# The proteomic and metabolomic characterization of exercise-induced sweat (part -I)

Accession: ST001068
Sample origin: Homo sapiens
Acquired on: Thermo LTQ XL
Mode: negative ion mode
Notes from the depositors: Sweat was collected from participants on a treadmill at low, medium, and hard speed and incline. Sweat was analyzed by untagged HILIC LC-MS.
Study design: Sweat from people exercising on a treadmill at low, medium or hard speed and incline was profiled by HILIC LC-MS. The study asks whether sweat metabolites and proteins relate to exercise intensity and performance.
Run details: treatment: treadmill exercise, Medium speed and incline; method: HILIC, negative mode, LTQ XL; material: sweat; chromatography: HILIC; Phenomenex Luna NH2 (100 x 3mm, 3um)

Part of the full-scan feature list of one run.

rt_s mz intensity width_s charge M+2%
712 145.053 2.3e4 2 - -
713 135.031 2.3e4 3 - -
713 134.036 2.2e4 2 - -
714 129.056 2.3e4 1 - -
717 186.817 2.0e4 4 - -
717 140.987 2.3e4 5 - -
717 135.030 2.1e4 3 - -
717 129.057 1.9e4 1 - -
717 114.020 1.8e4 2 - -
717 107.026 2.4e4 2 - -
717 186.791 1.8e4 2 - -
718 100.961 1.7e4 4 - -
719 129.056 2.5e4 3 - -
725 129.056 2.8e4 5 - -
725 104.036 1.8e4 3 - -
725 135.030 2.6e4 5 - -
726 136.052 2.4e4 2 - -
726 186.820 1.8e4 1 - -
727 100.962 1.7e4 3 - -
727 109.041 3.0e4 10 - -
728 136.052 2.4e4 2 - -
729 104.036 2.8e4 2 - -
729 140.987 2.1e4 1 - -
731 100.961 2.0e4 1 - -
731 136.052 1.9e4 2 - -
735 140.986 1.8e4 3 - -
737 100.962 2.1e4 3 - -
738 136.052 2.3e4 5 - -
738 104.036 1.8e4 1 - -
744 186.812 1.8e4 2 - -
748 121.030 3.7e4 26 - -
748 135.031 3.1e4 22 - -
750 140.987 2.1e4 5 - -
757 186.801 2.1e4 3 - -
757 186.824 2.0e4 2 - -
760 140.987 2.5e4 3 - -
766 186.811 2.5e4 4 - -
767 140.986 2.5e4 7 - -
769 186.807 2.4e4 2 - -
769 135.031 2.1e4 2 - -
771 186.809 2.7e4 1 - -
773 186.798 2.7e4 3 - -
773 128.960 2.4e4 3 - -
778 140.987 2.9e4 2 - -
782 121.030 3.5e4 17 - -
782 140.986 3.4e4 7 - -
782 186.806 2.5e4 1 - -
783 166.016 2.0e4 2 - -
783 135.031 3.3e4 4 - -
785 121.030 3.2e4 8 - -
789 128.960 2.1e4 2 - -
789 186.815 3.3e4 1 - -
791 100.961 7.0e4 15 - -
794 140.987 3.1e4 3 - -
795 135.030 3.5e4 17 - -
796 121.030 3.9e4 6 - -
801 186.805 2.3e4 2 - -
801 128.960 2.3e4 2 - -
804 115.041 2.2e4 2 - -
804 257.071 2.5e4 2 - -
805 140.987 2.8e4 3 - -
806 128.960 2.6e4 2 - -
807 186.802 2.1e4 2 - -
810 135.031 3.5e4 10 - -
810 128.960 2.2e4 3 - -
810 121.030 2.8e4 5 - -
814 128.960 2.6e4 3 - -
817 140.986 2.8e4 2 - -
818 135.030 3.8e4 6 - -
822 128.960 2.3e4 2 - -
822 121.030 3.4e4 8 - -
823 186.803 2.5e4 2 - -
825 257.070 2.5e4 2 - -
825 140.987 2.5e4 2 - -
825 135.030 2.8e4 2 - -
832 257.070 3.3e4 4 - -
833 193.054 2.1e4 3 - -
834 166.015 2.7e4 1 - -
839 121.030 2.6e4 7 - -
841 257.070 4.7e4 6 - -
841 128.960 2.4e4 1 - -
845 128.960 2.8e4 2 - -
849 257.071 3.5e4 6 - -
850 135.031 3.7e4 4 - -
851 193.053 2.0e4 2 - -
851 129.056 5.1e4 17 - -
851 121.030 2.5e4 2 - -
853 135.030 3.2e4 5 - -
854 128.960 2.8e4 6 - -
855 121.030 3.1e4 7 - -
858 257.070 3.8e4 5 - -
858 186.800 2.9e4 2 - -
860 135.030 2.6e4 3 - -
861 186.813 2.2e4 1 - -
862 121.030 3.7e4 1 - -
867 257.070 4.3e4 7 - -
868 128.961 2.4e4 2 - -
869 135.030 2.5e4 1 - -
869 186.813 3.5e4 3 - -
870 121.030 2.4e4 2 - -
870 166.016 3.1e4 3 - -
873 186.811 3.0e4 1 - -
875 186.804 3.2e4 3 - -
875 166.015 2.7e4 2 - -
877 257.070 4.5e4 12 - -
878 166.014 2.9e4 1 - -
879 135.030 2.7e4 4 - -
882 257.072 3.8e4 2 - -
882 121.030 2.2e4 2 - -
883 186.811 3.0e4 2 - -
885 128.960 2.4e4 2 - -
886 144.993 2.2e4 3 - -
887 115.041 2.2e4 5 - -
889 186.813 3.0e4 2 - -
890 166.016 2.5e4 4 - -
891 135.031 3.1e4 1 - -
891 137.010 2.1e4 1 - -
891 128.960 2.9e4 3 - -
891 257.070 4.6e4 13 - -
894 121.030 2.5e4 1 - -
895 137.009 2.4e4 1 - -
899 257.071 4.1e4 1 - -
900 121.030 2.3e4 4 - -
902 193.054 2.5e4 2 - -
903 135.030 2.7e4 3 - -
905 166.015 3.2e4 4 - -
908 166.015 2.1e4 2 - -
911 135.031 3.8e4 6 - -
911 257.071 4.8e4 23 - -
911 128.960 3.3e4 7 - -
913 186.801 3.7e4 3 - -
914 121.030 2.7e4 3 - -
915 135.030 3.8e4 1 - -
918 166.016 2.7e4 3 - -
921 128.960 3.0e4 5 - -
922 186.782 2.0e4 2 - -
922 186.814 2.8e4 3 - -
928 186.804 3.6e4 4 - -
929 115.041 2.0e4 1 - -
933 128.960 2.7e4 6 - -
936 166.015 2.7e4 2 - -
936 135.030 2.4e4 2 - -
936 257.070 4.6e4 13 - -
939 257.070 4.0e4 4 - -
942 121.030 2.3e4 3 - -
948 128.960 3.9e4 3 - -
948 121.031 2.1e4 3 - -
949 186.816 3.0e4 2 - -
952 186.802 3.3e4 3 - -
953 257.070 4.8e4 2 - -
954 186.787 2.2e4 2 - -
956 186.820 2.9e4 3 - -
959 135.031 3.1e4 4 - -
959 121.030 3.2e4 1 - -
963 186.792 2.8e4 2 - -
964 128.960 2.6e4 2 - -
964 193.055 2.4e4 2 - -
964 135.031 2.9e4 1 - -
966 128.960 2.7e4 1 - -
974 186.795 2.6e4 2 - -
975 257.071 5.3e4 22 - -
978 186.806 4.4e4 2 - -
979 128.960 4.4e4 5 - -
982 186.798 3.1e4 2 - -
982 186.820 2.4e4 1 - -
984 128.960 3.8e4 11 - -
985 257.070 4.7e4 11 - -
986 193.054 2.3e4 1 - -
988 100.961 4.8e4 19 - -
995 121.030 2.1e4 2 - -
998 137.010 2.6e4 2 - -
999 186.812 3.1e4 1 - -
1000 186.789 2.7e4 2 - -
1002 257.070 4.5e4 50 - -
1003 128.960 3.8e4 5 - -
1004 193.054 3.1e4 3 - -
1010 129.056 4.9e4 32 - -
1013 166.015 2.7e4 3 - -
1015 193.054 2.2e4 1 - -
1024 100.961 4.2e4 39 - -
1027 135.031 3.4e4 3 - -
1028 186.825 2.0e4 2 - -
1030 129.056 3.5e4 3 - -
1032 128.960 4.1e4 4 - -
1035 128.960 3.6e4 5 - -
1036 129.056 4.2e4 4 - -
1037 186.813 2.9e4 1 - -
1038 129.056 3.0e4 1 - -
1038 100.961 4.2e4 26 - -
1042 186.807 2.7e4 1 - -
1044 186.797 3.9e4 2 - -
1051 129.056 3.3e4 13 - -
1053 186.810 4.3e4 3 - -
1054 137.009 3.2e4 2 - -
1055 128.960 4.0e4 5 - -
1058 257.071 4.3e4 15 - -
1059 137.009 2.9e4 4 - -
1060 129.056 3.9e4 7 - -
1065 100.962 4.0e4 5 - -
1067 166.014 3.0e4 3 - -
1067 129.056 4.3e4 5 - -
1072 186.813 3.7e4 1 - -
1073 129.056 3.9e4 7 - -
1074 257.071 4.4e4 14 - -
1078 186.789 3.3e4 3 - -
1081 129.057 3.7e4 4 - -
1085 186.826 2.5e4 2 - -
1086 100.961 4.2e4 22 - -
1086 128.960 4.4e4 30 - -
1086 129.056 3.1e4 4 - -
1086 186.815 2.7e4 2 - -
1091 186.824 2.5e4 2 - -
1092 186.804 2.9e4 2 - -
1092 129.056 3.5e4 6 - -
1096 257.070 4.0e4 5 - -
1100 100.961 4.0e4 11 - -
1100 193.054 2.6e4 2 - -
1101 129.056 2.8e4 2 - -
1104 135.030 2.5e4 1 - -
1107 193.054 2.6e4 2 - -
1108 100.962 4.8e4 8 - -
1110 129.056 3.3e4 6 - -
1114 129.056 3.2e4 2 - -
1117 128.960 3.7e4 18 - -
1122 121.030 2.3e4 2 - -
1123 129.056 3.3e4 11 - -
1125 257.070 4.6e4 48 - -
1126 100.961 3.9e4 14 - -
1127 186.796 2.7e4 1 - -
1130 135.031 2.7e4 2 - -
1130 186.813 2.3e4 3 - -
1133 129.057 2.6e4 1 - -
1134 186.812 3.4e4 2 - -
1135 186.803 3.7e4 1 - -
1137 166.015 2.2e4 1 - -
1137 186.782 2.5e4 2 - -
1140 129.056 3.2e4 10 - -
1146 121.031 2.7e4 1 - -
1146 100.961 4.6e4 18 - -
1146 193.056 2.4e4 2 - -
1153 186.825 2.2e4 2 - -
1155 257.070 4.5e4 24 - -
1157 186.804 3.3e4 2 - -
1157 186.830 2.5e4 1 - -
1158 186.817 2.6e4 2 - -
1163 135.030 2.5e4 3 - -
1164 129.056 3.2e4 1 - -
1166 128.960 4.4e4 18 - -
1170 128.960 4.7e4 4 - -
1174 193.054 2.4e4 1 - -
1176 186.792 2.6e4 2 - -
1177 129.056 2.7e4 6 - -
1180 128.960 3.4e4 8 - -
1183 129.056 2.7e4 4 - -
1185 128.960 3.3e4 1 - -
1186 186.810 3.6e4 2 - -
1190 193.055 2.9e4 4 - -
1190 129.057 2.8e4 4 - -
1192 257.071 5.6e4 71 - -
1193 129.056 3.2e4 3 - -
1196 186.809 2.5e4 1 - -
1196 129.056 2.0e4 2 - -
1198 128.960 4.2e4 11 - -
1198 186.806 2.5e4 3 - -
1207 137.010 2.7e4 2 - -
1211 128.960 3.2e4 7 - -
1219 186.790 2.2e4 2 - -
1223 186.801 2.3e4 1 - -
1225 166.014 2.6e4 3 - -
1225 100.961 4.3e4 51 - -
1226 128.960 4.8e4 14 - -
1229 129.056 2.6e4 3 - -
1231 193.055 2.4e4 3 - -
1232 186.788 2.7e4 3 - -
1232 129.056 2.5e4 2 - -
1234 129.056 2.8e4 4 - -
1238 128.960 4.3e4 14 - -
1239 129.056 2.5e4 2 - -
1239 193.055 2.4e4 4 - -
1239 186.806 3.4e4 2 - -
1244 129.056 2.2e4 2 - -
1244 186.831 1.7e4 2 - -
1248 186.814 2.8e4 2 - -
1250 186.821 2.1e4 2 - -
1250 193.055 2.6e4 2 - -
1255 193.054 2.9e4 2 - -
1259 186.806 2.7e4 2 - -
1259 186.811 2.6e4 2 - -
1260 129.056 3.2e4 8 - -
1262 128.960 3.8e4 10 - -
1264 186.802 2.8e4 2 - -
1269 128.960 3.0e4 1 - -
1269 186.797 2.6e4 2 - -
1273 129.056 2.5e4 1 - -
1277 193.054 3.1e4 2 - -
1278 186.811 3.0e4 3 - -
1282 186.815 2.3e4 2 - -
1286 129.056 2.8e4 4 - -
